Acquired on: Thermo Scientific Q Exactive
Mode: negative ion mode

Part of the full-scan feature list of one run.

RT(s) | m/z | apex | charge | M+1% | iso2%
258 | 80.916 | 2.7e5 | - | - | -
258 | 587.358 | 2.2e5 | 1 | 39 | 9
258 | 122.975 | 1.9e5 | - | - | -
258 | 389.163 | 1.3e5 | 1 | 22 | -
259 | 236.105 | 1.2e6 | 1 | 14 | -
259 | 221.154 | 8.2e5 | 1 | 15 | -
259 | 220.146 | 3.8e5 | - | - | -
259 | 356.171 | 1.3e6 | 1 | 18 | -
260 | 293.175 | 1.7e7 | 1 | 18 | -
260 | 241.217 | 4.3e5 | 1 | 21 | -
260 | 227.201 | 1.2e6 | 1 | 15 | -
260 | 329.152 | 9.3e5 | 1 | 18 | 32
260 | 213.186 | 1.6e5 | 1 | 15 | -
261 | 170.996 | 1.4e5 | - | - | -
261 | 199.170 | 1.4e6 | 1 | 14 | -
262 | 297.243 | 2.2e5 | 1 | 22 | -
262 | 185.154 | 1.7e5 | 1 | 14 | -
263 | 269.212 | 1.8e5 | 1 | 18 | -
263 | 171.139 | 6.6e5 | 1 | 11 | -
263 | 163.076 | 1.8e5 | 1 | 10 | -
263 | 87.009 | 1.5e5 | - | - | -
264 | 157.123 | 1.6e6 | 1 | 10 | -
264 | 143.107 | 9.2e5 | 1 | 9 | -
264 | 225.007 | 1.5e5 | - | - | -
264 | 200.050 | 4.4e5 | 1 | 8 | 5
264 | 235.181 | 4.1e5 | 1 | 14 | -
265 | 197.056 | 3.6e5 | 1 | 9 | 7
265 | 169.061 | 1.8e5 | - | - | -
265 | 100.004 | 1.5e5 | - | - | -
265 | 265.075 | 1.2e6 | 1 | 9 | 4
265 | 267.090 | 7.7e5 | 1 | 9 | -
265 | 129.092 | 3.5e5 | 1 | 8 | -
265 | 94.925 | 2.4e5 | - | - | -
265 | 171.102 | 1.7e5 | 1 | 12 | -
265 | 152.035 | 1.5e5 | - | - | -
265 | 92.928 | 3.7e5 | - | - | -
265 | 215.014 | 2.7e5 | - | - | -
266 | 115.076 | 6.1e5 | 1 | 7 | -
266 | 134.894 | 2.0e5 | - | - | -
266 | 85.029 | 2.9e5 | 1 | 5 | -
266 | 183.066 | 2.7e5 | 1 | 11 | -
267 | 129.019 | 1.5e5 | - | - | -
267 | 297.134 | 1.4e5 | 1 | 17 | -
271 | 94.980 | 3.5e6 | - | - | -
272 | 95.980 | 1.9e5 | - | - | -
273 | 76.970 | 4.7e5 | - | - | -
275 | 85.999 | 8.1e5 | - | - | -
275 | 235.953 | 1.5e5 | - | - | -
340 | 134.894 | 1.9e5 | - | - | -
343 | 92.928 | 4.0e5 | - | - | -
343 | 94.925 | 2.6e5 | - | - | -
347 | 308.001 | 1.8e5 | - | - | -
365 | 119.947 | 3.4e5 | - | - | -
401 | 356.171 | 4.7e5 | 1 | 19 | -
404 | 236.105 | 2.5e5 | - | - | -
405 | 293.175 | 3.4e6 | 1 | 18 | -
406 | 221.154 | 1.9e5 | - | - | -
416 | 144.045 | 1.1e6 | - | - | -
417 | 194.057 | 2.8e5 | - | - | -
420 | 83.025 | 6.3e5 | - | - | -
423 | 235.181 | 1.7e5 | 1 | 15 | -
424 | 165.055 | 1.3e5 | - | - | -
428 | 121.029 | 3.1e6 | 1 | 8 | -
428 | 327.181 | 1.3e5 | - | - | -
429 | 200.050 | 1.8e5 | - | - | -
429 | 136.026 | 2.1e5 | - | - | -
430 | 171.102 | 1.7e5 | 1 | 11 | -
430 | 392.034 | 1.5e5 | 1 | 10 | -
430 | 263.045 | 1.3e5 | - | - | -
430 | 265.074 | 9.6e5 | 1 | 8 | 4
430 | 267.090 | 5.9e5 | 1 | 11 | 5
430 | 260.034 | 2.4e5 | 1 | 9 | -
430 | 258.055 | 1.8e5 | 1 | 13 | 38
430 | 197.056 | 1.7e5 | - | - | -
430 | 127.015 | 1.4e5 | - | - | -
431 | 219.175 | 2.0e5 | - | - | -
431 | 242.176 | 1.4e5 | 1 | 12 | -
431 | 215.015 | 2.7e5 | - | - | -
431 | 485.091 | 1.8e5 | 1 | 18 | -
431 | 100.004 | 2.0e6 | 1 | 3 | -
431 | 101.061 | 8.3e5 | 1 | 6 | -
432 | 224.067 | 3.2e5 | 1 | 10 | -
432 | 285.126 | 2.1e5 | 1 | 18 | -
432 | 278.056 | 1.8e5 | - | - | -
432 | 87.045 | 4.0e5 | - | - | -
433 | 95.025 | 8.5e5 | 1 | 5 | -
433 | 98.024 | 7.4e5 | 1 | 5 | -
433 | 137.035 | 3.0e5 | 1 | 7 | -
433 | 93.046 | 1.6e5 | - | - | -
433 | 224.165 | 4.4e5 | - | - | -
433 | 96.960 | 2.5e5 | - | - | -
433 | 208.065 | 1.6e5 | 1 | 12 | -
434 | 73.029 | 9.7e5 | 1 | 4 | -
434 | 310.046 | 3.0e5 | 1 | 7 | -
435 | 176.983 | 1.9e5 | - | - | -
438 | 278.000 | 1.8e5 | - | - | -
441 | 197.042 | 1.8e5 | - | - | -
444 | 389.290 | 7.0e5 | 1 | 22 | 3
444 | 417.322 | 3.8e5 | - | - | -
445 | 235.953 | 2.6e5 | - | - | -
451 | 156.001 | 1.4e5 | - | - | -
475 | 134.047 | 1.3e6 | 1 | 6 | -
477 | 197.042 | 2.4e5 | - | - | -
497 | 89.024 | 9.6e5 | - | - | -
534 | 124.984 | 6.1e5 | - | - | -
534 | 267.094 | 4.9e5 | 1 | 8 | -
534 | 140.962 | 1.3e5 | - | - | -
546 | 141.070 | 1.4e5 | - | - | -
550 | 140.964 | 1.4e5 | - | - | -
557 | 141.071 | 1.4e5 | - | - | -
559 | 137.035 | 1.7e5 | 1 | 8 | -
561 | 127.001 | 1.6e5 | - | - | -
562 | 140.962 | 1.4e5 | - | - | -
563 | 141.069 | 1.5e5 | - | - | -
564 | 278.000 | 2.2e5 | - | - | -
569 | 141.071 | 1.5e5 | - | - | -
571 | 140.964 | 1.5e5 | - | - | -
572 | 223.020 | 2.1e5 | - | - | -
572 | 135.971 | 1.9e5 | - | - | -
572 | 221.030 | 1.3e5 | - | - | -
572 | 141.069 | 1.5e5 | - | - | -
573 | 154.947 | 2.9e5 | - | - | -
573 | 283.028 | 1.8e5 | - | - | -
573 | 130.087 | 3.8e5 | - | - | -
573 | 236.992 | 1.6e5 | - | - | -
573 | 140.963 | 1.5e5 | - | - | -
574 | 217.003 | 5.4e5 | 1 | 7 | -
574 | 172.957 | 5.4e5 | - | - | -
574 | 196.994 | 3.2e5 | - | - | -
574 | 119.035 | 1.5e5 | - | - | -
574 | 87.020 | 1.6e5 | - | - | -
574 | 224.165 | 3.6e5 | 1 | 14 | -
574 | 200.023 | 2.2e5 | - | - | -
574 | 88.004 | 1.6e5 | - | - | -
575 | 201.025 | 3.1e6 | 1 | 11 | 14
575 | 141.071 | 1.3e5 | - | - | -
578 | 128.035 | 1.6e6 | 1 | 6 | -
578 | 116.035 | 1.8e5 | - | - | -
579 | 123.988 | 1.7e5 | - | - | -
580 | 306.040 | 1.9e5 | 1 | 9 | -
581 | 194.905 | 3.3e5 | - | - | -
581 | 99.926 | 1.8e5 | - | - | -
582 | 116.928 | 1.9e6 | - | - | -
582 | 134.894 | 2.1e5 | - | - | -
582 | 117.928 | 2.4e5 | 1 | 7 | -
582 | 158.939 | 1.7e5 | - | - | -
583 | 236.952 | 1.8e5 | - | - | -
649 | 140.964 | 1.3e5 | - | - | -
656 | 141.070 | 1.4e5 | - | - | -
658 | 278.000 | 1.4e5 | - | - | -
660 | 140.964 | 1.4e5 | - | - | -
662 | 105.989 | 9.1e5 | - | - | -
662 | 135.971 | 1.8e5 | - | - | -
663 | 141.070 | 1.5e5 | - | - | -
663 | 196.994 | 2.5e5 | - | - | -
663 | 154.947 | 2.1e5 | - | - | -
664 | 143.991 | 4.0e5 | - | - | -
664 | 124.984 | 4.8e5 | - | - | -
665 | 224.165 | 4.3e5 | 1 | 13 | -
665 | 119.017 | 2.6e6 | - | - | -
665 | 179.038 | 1.6e6 | 1 | 6 | 4
665 | 200.023 | 2.2e5 | - | - | -
665 | 215.014 | 1.5e5 | - | - | -
666 | 120.016 | 1.4e5 | - | - | -
668 | 183.037 | 1.4e5 | - | - | -
669 | 141.070 | 1.6e5 | - | - | -
673 | 141.069 | 1.3e5 | - | - | -
676 | 141.070 | 1.7e5 | - | - | -
679 | 140.962 | 1.8e5 | - | - | -
686 | 140.962 | 1.3e5 | 1 | 7 | -
688 | 223.020 | 2.8e5 | - | - | -
688 | 127.001 | 1.7e5 | - | - | -
689 | 140.964 | 1.9e5 | - | - | -
691 | 202.026 | 7.1e5 | 1 | 17 | -
691 | 217.003 | 1.1e6 | - | - | -
691 | 283.028 | 4.1e5 | 1 | 16 | 15
692 | 141.017 | 1.4e7 | 1 | 4 | 1
692 | 201.025 | 6.3e6 | - | - | -
692 | 156.990 | 9.7e5 | - | - | -
692 | 236.992 | 2.3e5 | - | - | -
692 | 365.031 | 1.4e5 | - | - | -
692 | 203.023 | 8.7e5 | 1 | 7 | -
694 | 174.992 | 1.4e5 | - | - | -
695 | 128.035 | 3.5e5 | 1 | 7 | -
696 | 116.035 | 2.0e5 | 1 | 5 | -
708 | 306.040 | 3.0e5 | 1 | 10 | 5
753 | 146.966 | 6.5e6 | - | - | -
755 | 101.981 | 1.3e5 | - | - | -
788 | 204.970 | 2.0e5 | - | - | -
789 | 103.003 | 6.4e5 | 1 | 4 | -
796 | 116.071 | 2.1e5 | - | - | -
800 | 246.981 | 2.0e5 | - | - | -
800 | 140.963 | 1.5e5 | - | - | -
801 | 145.050 | 1.7e5 | - | - | -
803 | 202.026 | 3.8e5 | - | - | -
806 | 75.008 | 1.4e6 | - | - | -
806 | 203.023 | 5.1e5 | - | - | -
808 | 201.025 | 3.6e6 | - | - | -
808 | 117.019 | 6.9e5 | 1 | 4 | -
808 | 131.035 | 3.9e5 | 1 | 6 | -
808 | 283.028 | 2.9e5 | 1 | 16 | -
808 | 111.020 | 1.8e5 | 1 | 6 | -
808 | 92.975 | 1.6e5 | - | - | -
810 | 365.031 | 1.5e5 | 1 | 21 | 13
813 | 103.003 | 1.3e6 | 1 | 4 | -
813 | 115.040 | 4.2e5 | - | - | -
815 | 101.024 | 2.2e5 | - | - | -
820 | 141.070 | 1.4e5 | - | - | -
825 | 146.046 | 1.3e5 | - | - | -
827 | 85.999 | 1.1e6 | - | - | -
839 | 96.960 | 1.8e6 | - | - | -
841 | 118.927 | 2.1e5 | - | - | -
842 | 133.014 | 1.3e6 | 1 | 5 | -
844 | 321.087 | 3.0e5 | 1 | 9 | -
844 | 88.988 | 1.4e5 | - | - | -
844 | 354.061 | 1.3e5 | - | - | -
846 | 306.076 | 5.3e5 | 1 | 9 | 5
848 | 98.972 | 1.3e6 | - | - | -
848 | 234.872 | 1.4e5 | - | - | -
849 | 162.893 | 2.6e5 | - | - | -
849 | 240.870 | 2.4e5 | - | - | -
849 | 238.870 | 1.7e5 | - | - | -
849 | 237.871 | 1.4e5 | - | - | -
849 | 156.894 | 1.4e5 | - | - | -
849 | 116.970 | 1.4e5 | - | - | -
851 | 96.976 | 3.0e5 | - | - | -
851 | 337.082 | 2.6e5 | 1 | 9 | -
851 | 158.993 | 1.8e5 | - | - | -
851 | 160.892 | 1.7e5 | - | - | -
851 | 159.894 | 1.5e5 | - | - | -
853 | 134.894 | 3.4e6 | - | - | -
853 | 117.928 | 1.3e6 | 1 | 7 | -
853 | 136.891 | 1.0e6 | - | - | -
853 | 99.926 | 6.9e5 | - | - | -
853 | 196.901 | 6.9e5 | - | - | -
853 | 161.913 | 6.2e5 | - | - | -
853 | 118.927 | 3.2e5 | - | - | -
853 | 116.968 | 1.7e5 | 1 | 11 | -
853 | 116.888 | 1.5e5 | - | - | -
853 | 198.897 | 1.4e5 | - | - | -
854 | 116.928 | 1.1e7 | - | - | -
854 | 195.905 | 1.3e6 | 1 | 8 | 7
854 | 272.883 | 1.2e6 | - | - | -
854 | 115.920 | 8.6e5 | - | - | -
854 | 114.934 | 5.6e5 | - | - | -
854 | 135.894 | 4.0e5 | 1 | 7 | 30
854 | 226.830 | 2.4e5 | - | - | -
854 | 273.883 | 2.4e5 | 1 | 7 | 17
854 | 274.879 | 2.1e5 | - | - | -
854 | 132.900 | 1.7e5 | - | - | -
854 | 216.853 | 1.5e5 | - | - | -
856 | 194.905 | 8.3e6 | - | - | -
856 | 236.952 | 3.1e6 | - | - | -
856 | 158.939 | 5.8e5 | 1 | 3 | 3
856 | 192.911 | 4.3e5 | - | - | -
856 | 237.952 | 4.0e5 | 1 | 11 | -
856 | 314.930 | 3.9e5 | - | - | -
856 | 116.888 | 1.6e5 | - | - | -
856 | 238.950 | 1.6e5 | - | - | -
856 | 234.958 | 1.6e5 | - | - | -
858 | 132.923 | 4.4e5 | - | - | -
858 | 174.934 | 1.9e5 | - | - | -
858 | 218.942 | 1.5e5 | - | - | -
863 | 76.970 | 2.0e5 | - | - | -
865 | 611.144 | 1.6e5 | 1 | 24 | -
881 | 242.080 | 6.7e5 | 1 | 8 | -
881 | 168.043 | 3.9e5 | 1 | 5 | -
883 | 246.981 | 1.9e5 | - | - | -
883 | 141.071 | 1.6e5 | - | - | -
884 | 99.006 | 6.6e5 | 1 | 3 | -
884 | 181.009 | 2.9e5 | 1 | 5 | -
884 | 223.020 | 2.3e5 | - | - | -
884 | 140.964 | 1.8e5 | - | - | -
886 | 146.966 | 4.6e6 | - | - | -
886 | 204.970 | 2.4e5 | - | - | -
895 | 140.962 | 1.3e5 | - | - | -
902 | 119.017 | 2.2e6 | - | - | -
910 | 76.970 | 2.4e5 | - | - | -
924 | 172.957 | 5.7e5 | - | - | -
925 | 196.994 | 3.1e5 | 1 | 4 | -
930 | 154.947 | 2.6e5 | - | - | -
933 | 154.947 | 2.5e5 | - | - | -
940 | 154.947 | 2.6e5 | - | - | -
947 | 154.947 | 2.6e5 | - | - | -
959 | 278.000 | 1.2e6 | - | - | -
962 | 320.047 | 3.8e5 | - | - | -
962 | 247.990 | 1.9e5 | - | - | -
963 | 83.025 | 7.0e5 | - | - | -
964 | 355.977 | 1.5e5 | - | - | -
966 | 235.953 | 1.4e6 | - | - | -
966 | 313.931 | 3.5e5 | - | - | -
974 | 505.987 | 1.6e5 | - | - | -
986 | 158.939 | 2.0e5 | - | - | -
993 | 178.972 | 3.3e5 | - | - | -
995 | 221.066 | 1.8e5 | - | - | -
996 | 216.928 | 2.6e5 | - | - | -
998 | 190.935 | 1.3e5 | - | - | -
998 | 78.959 | 1.9e6 | - | - | -
1001 | 191.103 | 1.4e5 | 1 | 7 | -
1002 | 96.969 | 6.3e6 | - | - | -
1005 | 190.936 | 1.4e5 | - | - | -
1011 | 190.935 | 1.4e5 | - | - | -
1036 | 156.001 | 2.3e5 | - | - | -
1040 | 313.931 | 2.4e5 | - | - | -
1045 | 235.953 | 1.4e6 | - | - | -
1049 | 95.980 | 1.3e5 | - | - | -
1051 | 155.001 | 4.0e6 | - | - | -
1051 | 94.980 | 2.2e6 | - | - | -
1051 | 156.998 | 1.6e5 | - | - | -
1053 | 154.947 | 2.3e5 | - | - | -
1054 | 76.970 | 2.1e5 | - | - | -
1059 | 179.038 | 1.4e6 | - | - | -
1060 | 166.983 | 2.9e5 | - | - | -
1061 | 236.952 | 9.3e5 | - | - | -
1061 | 195.905 | 6.9e5 | 1 | 9 | -
1062 | 196.903 | 1.7e5 | - | - | -
1063 | 191.105 | 1.3e5 | 1 | 7 | -
1066 | 194.905 | 4.1e6 | - | - | -
1066 | 192.911 | 2.2e5 | - | - | -
1067 | 191.103 | 1.4e5 | - | - | -
1067 | 154.947 | 2.0e5 | - | - | -
1068 | 76.970 | 2.1e5 | - | - | -
1069 | 272.883 | 5.8e5 | - | - | -
1074 | 190.933 | 1.5e5 | - | - | -
1075 | 154.947 | 2.0e5 | - | - | -
1075 | 191.103 | 1.5e5 | - | - | -
1076 | 174.946 | 9.6e5 | - | - | -
1076 | 234.913 | 2.2e5 | - | - | -
1076 | 193.023 | 1.5e5 | - | - | -
1076 | 87.009 | 1.5e5 | - | - | -
1077 | 111.008 | 9.6e5 | - | - | -
1077 | 194.946 | 4.0e5 | - | - | -
1077 | 176.936 | 1.8e5 | - | - | -
1077 | 126.905 | 3.1e6 | - | - | -
1077 | 330.901 | 1.4e5 | 1 | 16 | -
1077 | 191.019 | 1.3e7 | 1 | 7 | -
1077 | 196.894 | 4.7e5 | - | - | -
1077 | 252.924 | 3.3e5 | - | - | -
1077 | 254.913 | 2.4e5 | - | - | -
1077 | 198.983 | 1.9e5 | - | - | -
